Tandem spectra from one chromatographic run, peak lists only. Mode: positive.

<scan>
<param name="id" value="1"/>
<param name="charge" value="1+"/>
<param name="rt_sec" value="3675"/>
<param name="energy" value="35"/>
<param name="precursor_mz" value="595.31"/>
<mz>577.36 440.18 414.14 386.22 301.10 295.22 259.11 230.95</mz>
<intensity>46 1000 391 120 48 34 352 35</intensity>
</scan>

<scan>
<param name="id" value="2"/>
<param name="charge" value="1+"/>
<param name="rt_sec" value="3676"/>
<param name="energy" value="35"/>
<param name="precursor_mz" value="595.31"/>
<mz>578.45 441.26 440.22 415.19 414.17 387.21 386.22 260.10 259.06 231.00</mz>
<intensity>94 1000 476 433 194 150 74 219 292 33</intensity>
</scan>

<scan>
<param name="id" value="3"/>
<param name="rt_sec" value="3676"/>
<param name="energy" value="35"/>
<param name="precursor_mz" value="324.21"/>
<mz>268.13</mz>
<intensity>1000</intensity>
</scan>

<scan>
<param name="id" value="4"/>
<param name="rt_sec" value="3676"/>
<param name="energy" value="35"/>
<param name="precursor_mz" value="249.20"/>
<mz>231.10 221.11 213.03 207.07 204.88 203.10 192.96 189.08 174.94 172.99 159.02 116.92 114.95 100.91</mz>
<intensity>298 53 53 42 32 81 49 51 85 1000 36 117 330 76</intensity>
</scan>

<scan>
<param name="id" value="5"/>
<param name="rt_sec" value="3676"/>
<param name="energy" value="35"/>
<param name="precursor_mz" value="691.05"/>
<mz>678.57 673.15 672.27 655.34 647.17 645.12 644.33 630.41 616.34 596.32 584.64 573.11 543.61 524.36 483.30 461.22 456.11 455.45 367.16 329.07 311.00 257.25</mz>
<intensity>1000 533 292 412 179 530 559 229 186 203 139 218 137 115 330 210 188 386 232 119 178 175</intensity>
</scan>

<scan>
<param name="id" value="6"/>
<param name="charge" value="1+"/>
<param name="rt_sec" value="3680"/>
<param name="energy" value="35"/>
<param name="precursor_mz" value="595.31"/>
<mz>578.37 441.14 440.17 415.26 414.14 387.15 386.16 301.12 260.06 259.06 231.10</mz>
<intensity>55 1000 453 336 239 125 97 43 236 345 31</intensity>
</scan>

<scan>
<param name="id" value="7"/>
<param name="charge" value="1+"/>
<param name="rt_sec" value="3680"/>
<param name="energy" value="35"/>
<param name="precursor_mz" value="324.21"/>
<mz>268.12 212.04</mz>
<intensity>1000 35</intensity>
</scan>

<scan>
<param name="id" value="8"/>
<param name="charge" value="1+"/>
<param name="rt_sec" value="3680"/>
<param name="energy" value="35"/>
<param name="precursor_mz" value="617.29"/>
<mz>600.29 599.41 590.42 589.41 573.42 571.34 545.52 544.45 504.38 503.56 476.42 462.37 455.39 454.25 436.24 434.39 408.27 341.18 323.21 317.26</mz>
<intensity>30 230 52 989 87 32 36 34 392 31 148 67 86 1000 95 46 203 61 198 38</intensity>
</scan>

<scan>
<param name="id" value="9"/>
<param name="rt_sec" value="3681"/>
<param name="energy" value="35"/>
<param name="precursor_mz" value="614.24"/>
<mz>596.28 594.30 589.07 581.29 578.19 569.46 568.32 555.53 529.55 521.20 518.44 498.32 482.40 476.47 467.34 466.22 409.42 338.58 327.32 308.28 307.21 197.99</mz>
<intensity>994 158 173 582 117 123 116 161 212 380 91 143 155 197 1000 92 169 111 223 123 183 142</intensity>
</scan>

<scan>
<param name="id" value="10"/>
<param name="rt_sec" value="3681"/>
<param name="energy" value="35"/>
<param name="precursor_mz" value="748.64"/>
<mz>731.29 730.19 716.81 705.37 704.29 684.07 677.02 661.20 656.03 652.17 647.86 645.23 614.48 562.68 542.40 528.28 499.34 473.71 470.98 461.24 336.40 243.15</mz>
<intensity>561 1000 532 465 127 251 166 121 212 496 425 221 200 557 194 122 308 362 261 156 331 264</intensity>
</scan>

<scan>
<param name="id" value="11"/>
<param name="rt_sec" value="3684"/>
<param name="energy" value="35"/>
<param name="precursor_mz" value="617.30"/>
<mz>600.34 599.38 590.46 589.42 573.36 571.11 545.47 544.16 504.32 476.38 462.44 460.28 455.34 454.27 436.25 408.32 341.27 323.21 317.26</mz>
<intensity>47 310 86 888 134 69 70 55 533 142 64 56 87 1000 188 226 71 174 72</intensity>
</scan>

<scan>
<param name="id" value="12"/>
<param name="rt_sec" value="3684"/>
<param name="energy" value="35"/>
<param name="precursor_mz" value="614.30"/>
<mz>608.60 604.77 599.97 596.65 595.95 588.68 584.61 578.01 567.50 565.86 559.67 553.73 528.88 485.12 467.32 456.98 425.20 410.20 381.24 355.85 310.88 263.33</mz>
<intensity>238 557 798 577 1000 331 481 851 231 332 287 444 264 330 699 323 519 261 560 232 253 376</intensity>
</scan>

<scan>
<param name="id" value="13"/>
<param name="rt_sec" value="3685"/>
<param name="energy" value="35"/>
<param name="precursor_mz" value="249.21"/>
<mz>240.21 231.01 221.15 207.12 203.01 189.11 174.94 173.01 150.96 116.91 114.83 100.89</mz>
<intensity>37 295 69 64 59 73 101 1000 31 183 324 42</intensity>
</scan>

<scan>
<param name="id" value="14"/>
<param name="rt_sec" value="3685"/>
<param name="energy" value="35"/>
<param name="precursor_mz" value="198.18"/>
<mz>180.03 170.14 168.09 156.16 151.95 128.02 121.02 113.97 110.91 108.96 106.94 99.95 96.98 94.98 92.89 85.92 84.95 82.88 80.92 78.91 71.99 68.90</mz>
<intensity>660 133 140 157 216 316 455 266 318 140 388 283 757 437 412 144 140 1000 488 251 152 375</intensity>
</scan>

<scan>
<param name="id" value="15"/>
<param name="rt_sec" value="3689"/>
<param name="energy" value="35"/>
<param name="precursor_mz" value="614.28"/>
<mz>596.89 596.28 577.92 561.47 555.60 551.57 542.31 523.17 516.42 480.50 479.84 467.24 451.34 340.21 307.20 299.45 282.25 276.00 254.18 242.70 236.95 199.88</mz>
<intensity>116 1000 117 341 196 121 186 274 252 278 121 153 195 156 273 193 247 107 102 135 163 113</intensity>
</scan>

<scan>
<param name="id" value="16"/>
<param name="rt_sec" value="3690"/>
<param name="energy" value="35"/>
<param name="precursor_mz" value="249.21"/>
<mz>231.05 221.20 207.10 203.03 193.06 191.14 189.07 174.99 172.97 116.97 114.96 100.81</mz>
<intensity>265 41 32 59 40 49 57 88 1000 117 293 61</intensity>
</scan>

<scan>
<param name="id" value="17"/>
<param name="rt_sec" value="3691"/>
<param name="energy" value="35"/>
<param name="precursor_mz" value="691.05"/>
<mz>682.42 681.48 672.24 655.00 646.63 645.41 644.28 602.62 586.52 584.97 569.21 547.39 542.87 529.24 528.06 521.27 508.05 397.28 375.98 293.10 252.19 223.14</mz>
<intensity>589 639 1000 963 327 328 854 324 327 335 461 538 321 501 600 511 542 386 361 577 320 411</intensity>
</scan>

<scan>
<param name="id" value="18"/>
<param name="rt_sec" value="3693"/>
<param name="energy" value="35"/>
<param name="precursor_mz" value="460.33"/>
<mz>442.35 424.29 298.22 280.27 264.34 262.28</mz>
<intensity>1000 34 82 365 41 475</intensity>
</scan>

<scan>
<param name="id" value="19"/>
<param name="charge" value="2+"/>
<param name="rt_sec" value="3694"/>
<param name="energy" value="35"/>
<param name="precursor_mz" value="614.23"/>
<mz>820.20 595.84 560.88 556.04 554.66 518.87 518.24 485.68 472.42 456.32 454.14 451.28 431.20 425.30 370.36 369.27 366.18 349.43 327.07 293.49 253.35 211.10</mz>
<intensity>129 1000 160 125 135 191 167 179 251 134 171 120 125 139 161 176 113 146 139 150 112 300</intensity>
</scan>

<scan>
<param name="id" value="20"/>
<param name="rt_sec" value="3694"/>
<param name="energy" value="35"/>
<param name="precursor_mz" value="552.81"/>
<mz>536.44 535.23 534.21 532.02 521.56 516.99 516.18 511.21 509.33 499.52 495.59 478.80 468.28 463.61 446.18 381.47 379.45 372.47 321.23 309.45 270.12 259.22</mz>
<intensity>151 1000 864 419 297 148 216 155 285 151 158 169 504 326 154 163 219 372 266 170 153 218</intensity>
</scan>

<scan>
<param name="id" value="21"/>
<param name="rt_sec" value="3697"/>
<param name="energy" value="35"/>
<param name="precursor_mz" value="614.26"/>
<mz>599.48 595.99 595.15 582.50 576.71 575.93 567.68 554.39 551.02 540.47 524.04 520.80 515.21 496.47 489.19 448.48 426.37 341.02 332.88 268.24 254.06 177.22</mz>
<intensity>280 820 910 222 289 294 539 318 378 320 562 633 272 224 1000 389 367 355 231 243 278 349</intensity>
</scan>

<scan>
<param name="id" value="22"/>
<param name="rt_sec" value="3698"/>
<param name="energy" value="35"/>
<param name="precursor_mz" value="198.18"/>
<mz>180.09 170.03 163.06 154.01 151.95 128.05 125.03 120.95 114.00 110.93 107.02 99.87 96.93 94.90 92.85 85.90 82.97 80.85 78.90 71.87 68.89 66.89</mz>
<intensity>585 138 205 156 191 273 179 433 293 294 508 254 980 524 433 224 1000 492 177 226 305 147</intensity>
</scan>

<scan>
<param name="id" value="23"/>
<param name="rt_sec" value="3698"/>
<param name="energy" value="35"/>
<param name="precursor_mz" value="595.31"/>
<mz>577.31 559.12 551.60 448.92 440.15 414.28 386.31 383.41 295.03 259.06</mz>
<intensity>72 40 34 36 1000 414 89 39 71 342</intensity>
</scan>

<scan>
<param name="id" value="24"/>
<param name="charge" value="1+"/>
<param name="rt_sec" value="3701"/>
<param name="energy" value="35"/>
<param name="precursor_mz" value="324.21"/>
<mz>268.11 212.03</mz>
<intensity>1000 35</intensity>
</scan>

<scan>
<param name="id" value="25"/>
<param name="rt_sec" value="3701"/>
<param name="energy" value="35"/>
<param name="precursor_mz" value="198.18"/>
<mz>180.06 170.22 163.17 152.07 127.99 125.05 120.97 113.85 111.00 108.99 106.94 99.93 96.94 94.99 92.86 85.95 82.88 80.96 78.91 71.78 68.90 66.84</mz>
<intensity>810 196 222 195 333 191 517 435 459 185 718 219 1000 511 459 262 945 533 178 217 553 161</intensity>
</scan>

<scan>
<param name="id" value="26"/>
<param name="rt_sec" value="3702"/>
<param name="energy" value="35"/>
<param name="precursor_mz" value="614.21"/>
<mz>596.91 596.11 593.01 586.82 582.21 579.52 570.48 568.89 567.35 555.71 542.14 527.65 526.48 524.24 484.02 478.38 456.10 427.11 425.33 413.30 307.38 295.20</mz>
<intensity>101 1000 92 158 97 140 220 93 288 227 114 101 90 384 147 104 134 167 212 91 287 102</intensity>
</scan>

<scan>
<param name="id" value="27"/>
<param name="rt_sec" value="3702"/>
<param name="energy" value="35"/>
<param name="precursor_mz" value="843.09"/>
<mz>821.99 807.00 800.01 783.49 717.68 640.82 623.60 620.23 581.18 524.36 447.31 440.96 379.32 289.31</mz>
<intensity>478 84 1000 132 178 71 245 137 84 90 165 314 427 83</intensity>
</scan>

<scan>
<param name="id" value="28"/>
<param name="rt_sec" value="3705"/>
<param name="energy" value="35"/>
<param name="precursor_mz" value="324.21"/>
<mz>268.17 212.12</mz>
<intensity>1000 30</intensity>
</scan>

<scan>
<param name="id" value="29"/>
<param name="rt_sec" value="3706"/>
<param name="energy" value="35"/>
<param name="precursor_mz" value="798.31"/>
<mz>766.54 762.86 753.48 745.63 744.97 727.20 703.18 685.33 684.67 667.31 665.37 657.25 571.22 515.29 488.99 469.43 455.08 437.20 420.38 419.02 411.28 294.44</mz>
<intensity>99 169 82 99 1000 109 305 449 229 145 123 88 71 393 78 104 111 266 82 154 169 70</intensity>
</scan>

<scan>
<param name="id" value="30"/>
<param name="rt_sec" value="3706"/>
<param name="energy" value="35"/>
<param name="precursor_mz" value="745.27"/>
<mz>727.46 718.15 709.00 701.16 697.38 685.21 682.05 664.70 660.51 649.67 623.38 606.37 563.02 463.10 458.82 437.47 395.35 385.15 371.11 341.01 317.13 265.14</mz>
<intensity>129 87 44 44 119 1000 50 86 70 73 77 62 48 48 49 51 61 51 75 44 51 47</intensity>
</scan>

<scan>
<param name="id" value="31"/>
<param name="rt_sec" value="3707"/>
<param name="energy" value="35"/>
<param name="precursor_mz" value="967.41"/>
<mz>952.09 931.32 899.42 887.56 880.95 805.62 770.43 748.37 636.93 619.47 575.11 491.23 456.55 451.05</mz>
<intensity>150 105 349 304 258 502 276 987 202 900 246 372 1000 133</intensity>
</scan>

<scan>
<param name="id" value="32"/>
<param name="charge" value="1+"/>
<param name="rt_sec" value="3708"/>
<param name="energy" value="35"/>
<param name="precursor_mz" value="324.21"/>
<mz>268.12 212.11</mz>
<intensity>1000 32</intensity>
</scan>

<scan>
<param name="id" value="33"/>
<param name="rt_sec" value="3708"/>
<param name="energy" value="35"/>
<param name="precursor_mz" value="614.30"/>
<mz>605.68 597.48 596.52 569.30 567.04 554.26 524.83 511.52 496.10 491.29 478.45 467.20 466.28 460.34 450.29 438.74 427.50 415.36 387.13 286.33 237.03 224.19</mz>
<intensity>581 307 876 302 486 256 391 1000 283 250 382 251 262 271 303 263 281 273 340 309 362 263</intensity>
</scan>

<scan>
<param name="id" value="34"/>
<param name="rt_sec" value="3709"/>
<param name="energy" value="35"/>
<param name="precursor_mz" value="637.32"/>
<mz>619.44 618.45 609.17 603.12 587.85 578.05 576.62 570.23 546.46 533.08 511.53 507.18 473.49 457.68 455.42 403.15 401.26 389.10 343.48 331.36 309.27 296.11</mz>
<intensity>344 485 506 1000 605 475 436 491 729 500 387 357 332 334 358 486 578 508 320 327 696 425</intensity>
</scan>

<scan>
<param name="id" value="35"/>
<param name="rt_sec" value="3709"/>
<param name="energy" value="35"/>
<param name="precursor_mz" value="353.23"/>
<mz>335.18 325.18 322.12 317.24 311.58 307.04 295.13 293.31 279.17 265.04 236.87 235.14 221.18 209.12 195.05 181.02 160.08</mz>
<intensity>1000 32 43 113 35 49 154 51 46 97 39 137 34 38 94 41 39</intensity>
</scan>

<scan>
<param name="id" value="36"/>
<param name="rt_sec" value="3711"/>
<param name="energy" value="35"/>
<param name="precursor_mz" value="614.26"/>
<mz>604.89 601.72 596.79 575.57 570.66 569.55 560.18 540.43 532.37 528.50 526.51 469.50 419.27 416.57 409.18 393.07 380.26 351.05 337.34 313.50 308.54 295.02</mz>
<intensity>192 582 1000 214 420 277 394 865 181 174 209 254 190 579 239 302 326 204 181 338 185 339</intensity>
</scan>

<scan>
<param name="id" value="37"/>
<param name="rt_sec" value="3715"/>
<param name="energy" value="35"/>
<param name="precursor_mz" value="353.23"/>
<mz>335.23 322.37 317.32 311.75 307.11 295.10 293.28 279.12 253.12 241.35 235.15 209.14 181.02 161.03</mz>
<intensity>1000 31 61 50 36 102 44 41 59 33 121 35 36 45</intensity>
</scan>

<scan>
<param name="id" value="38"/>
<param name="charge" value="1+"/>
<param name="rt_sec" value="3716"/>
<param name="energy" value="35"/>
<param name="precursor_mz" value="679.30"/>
<mz>661.97 661.36 658.93 652.07 644.42 637.55 617.63 611.15 605.48 599.81 591.26 517.32 512.40 508.38 475.30 457.47 456.81 388.95 383.25 381.33 369.09 335.24</mz>
<intensity>184 578 146 294 146 247 219 292 222 162 264 1000 165 159 346 456 282 401 209 192 148 156</intensity>
</scan>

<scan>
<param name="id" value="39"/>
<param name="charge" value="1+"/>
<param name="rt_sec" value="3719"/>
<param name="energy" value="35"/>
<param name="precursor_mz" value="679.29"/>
<mz>661.42 660.44 652.43 642.75 634.48 618.13 601.32 564.59 517.23 508.28 486.93 473.33 456.99 439.32 426.07 414.89 391.33 383.41 361.78 355.24 289.39 256.20</mz>
<intensity>485 481 119 113 123 132 127 112 1000 168 103 102 496 128 114 155 155 126 130 120 136 133</intensity>
</scan>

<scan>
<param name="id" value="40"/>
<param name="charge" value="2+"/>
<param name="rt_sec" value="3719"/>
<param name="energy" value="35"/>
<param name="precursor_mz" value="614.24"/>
<mz>726.35 620.92 605.13 596.36 595.51 591.31 578.32 570.37 567.81 560.46 554.95 549.40 542.10 534.21 524.98 441.49 430.01 423.26 382.18 359.23 323.21 236.12</mz>
<intensity>294 368 661 539 1000 325 859 320 455 251 247 363 357 281 351 657 312 375 384 252 319 246</intensity>
</scan>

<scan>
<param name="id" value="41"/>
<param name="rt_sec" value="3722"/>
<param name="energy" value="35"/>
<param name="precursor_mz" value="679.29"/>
<mz>669.57 661.64 660.73 642.86 633.11 621.33 605.34 604.46 591.32 588.53 529.53 517.20 487.15 475.26 457.58 456.90 441.24 415.13 353.38 343.36 250.96 243.77</mz>
<intensity>93 183 290 98 100 132 256 100 82 90 105 1000 78 313 74 109 87 143 134 89 70 95</intensity>
</scan>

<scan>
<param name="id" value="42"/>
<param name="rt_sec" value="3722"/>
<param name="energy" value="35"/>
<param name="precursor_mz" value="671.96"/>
<mz>653.53 652.12 636.49 635.37 611.65 599.28 597.44 594.39 590.31 589.42 555.38 539.13 497.35 476.44 433.89 425.25 383.36 369.08 363.19 357.25 353.24 267.20</mz>
<intensity>1000 154 206 402 344 297 261 186 221 164 331 265 174 151 290 209 193 329 258 160 308 196</intensity>
</scan>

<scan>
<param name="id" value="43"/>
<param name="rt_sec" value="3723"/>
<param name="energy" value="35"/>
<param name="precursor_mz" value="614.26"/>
<mz>605.58 604.95 597.19 596.10 586.53 583.82 582.28 578.58 570.40 568.58 567.70 539.13 515.45 497.28 495.46 483.38 470.43 458.28 452.95 365.89 295.23 267.14</mz>
<intensity>469 211 629 1000 205 211 167 601 439 142 152 145 356 293 177 225 289 325 213 156 168 171</intensity>
</scan>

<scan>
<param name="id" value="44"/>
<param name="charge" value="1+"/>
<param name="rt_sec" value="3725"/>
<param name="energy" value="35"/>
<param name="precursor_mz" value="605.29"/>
<mz>586.92 572.28 563.58 547.20 545.33 544.64 531.34 515.26 510.29 493.39 488.18 483.25 457.34 441.46 440.55 413.21 411.11 399.44 397.07 386.05 383.09 311.39</mz>
<intensity>1000 169 153 118 587 293 173 108 115 176 123 245 212 205 263 163 116 160 203 112 170 103</intensity>
</scan>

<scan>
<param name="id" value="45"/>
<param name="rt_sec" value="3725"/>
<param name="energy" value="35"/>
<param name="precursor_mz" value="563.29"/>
<mz>544.96 503.13 459.09 441.22 423.27 399.18 355.26</mz>
<intensity>359 1000 126 287 63 131 112</intensity>
</scan>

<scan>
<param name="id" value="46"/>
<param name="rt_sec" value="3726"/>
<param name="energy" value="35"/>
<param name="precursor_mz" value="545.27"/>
<mz>535.78 527.31 526.26 515.14 509.39 487.05 485.50 471.07 459.13 457.54 441.19 423.37 415.32 395.50 382.41 380.99 357.32 355.27 343.35 339.22 328.45 281.13</mz>
<intensity>112 135 82 55 143 56 69 75 181 72 1000 192 67 98 72 82 74 52 337 168 54 75</intensity>
</scan>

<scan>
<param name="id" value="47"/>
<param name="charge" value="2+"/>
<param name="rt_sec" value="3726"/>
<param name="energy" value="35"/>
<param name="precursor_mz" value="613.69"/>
<mz>597.58 596.07 595.20 587.48 584.09 577.73 572.83 570.80 568.44 556.07 552.58 551.48 539.09 498.64 481.32 465.94 455.60 391.12 362.17 336.30 299.20 238.06</mz>
<intensity>852 988 343 332 443 411 1000 377 325 358 263 370 371 471 268 375 378 333 734 362 415 281</intensity>
</scan>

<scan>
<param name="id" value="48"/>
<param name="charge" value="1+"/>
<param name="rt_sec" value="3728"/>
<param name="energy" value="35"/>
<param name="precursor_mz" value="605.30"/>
<mz>596.03 590.87 587.56 586.76 569.06 566.48 563.02 545.37 517.27 515.22 505.41 501.25 492.31 483.26 441.27 437.48 423.33 399.60 397.00 385.45 267.44 226.88</mz>
<intensity>334 108 610 583 129 125 110 1000 92 86 109 421 73 550 625 99 93 81 128 250 135 113</intensity>
</scan>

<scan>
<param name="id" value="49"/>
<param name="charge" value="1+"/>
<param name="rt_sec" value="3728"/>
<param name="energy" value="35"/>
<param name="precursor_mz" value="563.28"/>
<mz>545.01 544.37 503.21 459.27 441.25 423.25 399.32 355.25</mz>
<intensity>334 60 1000 91 216 43 76 94</intensity>
</scan>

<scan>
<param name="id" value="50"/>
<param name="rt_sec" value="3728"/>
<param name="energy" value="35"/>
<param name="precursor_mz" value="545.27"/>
<mz>526.93 513.20 509.13 501.17 497.07 485.24 459.36 441.23 430.59 427.15 423.26 413.49 405.16 395.35 385.17 371.33 369.26 363.43 353.40 343.40 315.25 255.14</mz>
<intensity>210 46 53 51 49 44 142 1000 38 46 146 58 41 92 104 48 39 34 39 206 43 40</intensity>
</scan>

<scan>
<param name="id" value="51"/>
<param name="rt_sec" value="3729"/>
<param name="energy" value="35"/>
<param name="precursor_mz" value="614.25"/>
<mz>604.86 600.23 596.57 595.73 585.05 570.43 569.65 557.40 527.26 525.71 524.31 519.11 515.47 483.24 470.28 443.32 441.61 408.29 390.32 356.89 286.21 254.19</mz>
<intensity>208 149 271 1000 239 305 158 173 146 239 394 320 165 155 146 270 205 290 159 217 192 187</intensity>
</scan>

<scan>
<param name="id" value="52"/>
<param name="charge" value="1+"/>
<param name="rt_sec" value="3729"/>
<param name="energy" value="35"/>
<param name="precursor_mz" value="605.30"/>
<mz>597.78 597.17 594.44 589.10 588.46 587.77 575.58 574.58 559.64 558.08 546.27 527.12 501.90 484.28 483.11 467.40 466.56 449.27 448.02 442.22 414.22 404.39</mz>
<intensity>156 674 392 122 217 611 119 141 196 171 1000 252 205 144 177 150 216 177 368 440 99 138</intensity>
</scan>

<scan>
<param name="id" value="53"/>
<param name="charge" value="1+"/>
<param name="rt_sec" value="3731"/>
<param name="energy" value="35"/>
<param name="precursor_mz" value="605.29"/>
<mz>587.21 585.93 567.18 563.03 561.24 545.25 544.49 497.18 483.27 473.37 465.46 457.32 441.29 437.26 423.36 415.15 413.33 405.37 397.42 389.59 318.33 291.46</mz>
<intensity>422 72 51 110 121 1000 112 55 402 74 79 206 424 61 85 60 102 59 116 52 60 87</intensity>
</scan>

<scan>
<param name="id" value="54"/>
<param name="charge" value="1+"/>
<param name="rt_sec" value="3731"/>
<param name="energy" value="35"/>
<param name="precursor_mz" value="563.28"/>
<mz>544.84 503.25 459.33 441.20 423.34 399.21 371.32 355.20</mz>
<intensity>347 1000 73 220 47 101 32 113</intensity>
</scan>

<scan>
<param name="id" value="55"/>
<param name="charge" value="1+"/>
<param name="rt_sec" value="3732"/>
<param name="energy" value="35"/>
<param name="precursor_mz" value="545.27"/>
<mz>527.12 526.20 509.34 500.08 499.19 484.95 459.39 455.37 441.31 423.32 413.32 395.34 387.26 385.00 381.31 379.55 377.30 371.66 355.22 353.21 343.33 283.08</mz>
<intensity>154 55 43 37 46 38 205 55 1000 85 50 90 46 86 127 33 37 36 54 37 238 67</intensity>
</scan>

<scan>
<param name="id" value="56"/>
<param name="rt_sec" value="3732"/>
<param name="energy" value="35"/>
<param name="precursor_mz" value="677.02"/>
<mz>659.38 658.59 657.81 653.74 648.28 641.08 633.02 596.36 587.89 575.33 573.61 560.32 559.48 547.22 546.60 536.36 505.27 477.21 418.26 355.16 354.20 305.34</mz>
<intensity>547 1000 812 252 601 274 318 256 179 365 309 328 170 171 175 202 193 175 187 340 175 281</intensity>
</scan>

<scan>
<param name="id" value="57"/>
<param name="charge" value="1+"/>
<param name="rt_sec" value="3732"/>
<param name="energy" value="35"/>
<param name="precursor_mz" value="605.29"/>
<mz>594.32 589.28 588.54 587.79 574.88 573.74 559.58 546.58 544.17 532.55 500.30 486.05 476.23 457.78 442.37 441.30 417.98 406.27 340.04 309.23 281.03 212.93</mz>
<intensity>374 369 488 963 432 267 233 1000 502 268 512 369 235 367 262 684 467 232 339 341 388 343</intensity>
</scan>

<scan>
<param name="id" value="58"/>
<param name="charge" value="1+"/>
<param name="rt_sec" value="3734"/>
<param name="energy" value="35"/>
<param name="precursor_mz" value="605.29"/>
<mz>597.57 588.02 577.73 570.61 555.20 546.10 544.32 528.11 518.64 486.15 470.86 458.11 442.40 438.78 426.42 415.97 413.54 404.00 386.21 354.48 291.30 253.08</mz>
<intensity>146 1000 106 595 133 612 122 117 109 152 236 239 336 205 209 108 180 130 133 106 125 138</intensity>
</scan>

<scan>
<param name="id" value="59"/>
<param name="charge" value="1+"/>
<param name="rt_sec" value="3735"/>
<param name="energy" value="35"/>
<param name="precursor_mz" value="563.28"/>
<mz>545.87 544.87 504.20 503.20 460.16 459.10 442.27 441.36 400.26 399.24 356.14 355.20</mz>
<intensity>436 302 1000 849 67 55 214 154 126 96 125 101</intensity>
</scan>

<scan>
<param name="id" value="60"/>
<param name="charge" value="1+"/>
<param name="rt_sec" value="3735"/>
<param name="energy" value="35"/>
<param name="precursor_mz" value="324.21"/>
<mz>268.14 212.02</mz>
<intensity>1000 38</intensity>
</scan>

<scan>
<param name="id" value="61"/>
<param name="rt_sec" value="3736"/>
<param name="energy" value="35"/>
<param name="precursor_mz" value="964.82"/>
<mz>961.82 946.17 934.23 921.16 886.14 874.63 867.95 840.37 815.90 802.09 772.98 710.66 679.90 673.65 619.73 567.17 379.95</mz>
<intensity>88 357 247 342 95 342 225 1000 378 110 447 368 278 635 307 163 765</intensity>
</scan>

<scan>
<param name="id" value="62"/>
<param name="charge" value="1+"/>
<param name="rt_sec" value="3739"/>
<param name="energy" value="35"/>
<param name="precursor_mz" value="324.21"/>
<mz>268.16 212.12</mz>
<intensity>1000 33</intensity>
</scan>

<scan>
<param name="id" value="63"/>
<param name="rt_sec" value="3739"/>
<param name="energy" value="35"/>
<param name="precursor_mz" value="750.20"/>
<mz>733.67 732.65 731.69 722.60 715.51 705.76 704.90 665.80 652.26 645.53 643.26 635.01 618.33 609.49 603.21 596.31 585.55 567.62 517.29 449.51 251.27 224.10</mz>
<intensity>244 911 302 356 211 332 1000 239 236 682 215 315 267 201 200 217 518 249 261 228 396 290</intensity>
</scan>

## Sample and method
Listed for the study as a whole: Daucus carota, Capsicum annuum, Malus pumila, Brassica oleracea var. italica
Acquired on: LTQ-FT (Thermo Fisher Scientific)
Sample: tissue: peeled fruit; isolate: KDRI2022_SE62_KP010; organism: Citrus unshiu
Project: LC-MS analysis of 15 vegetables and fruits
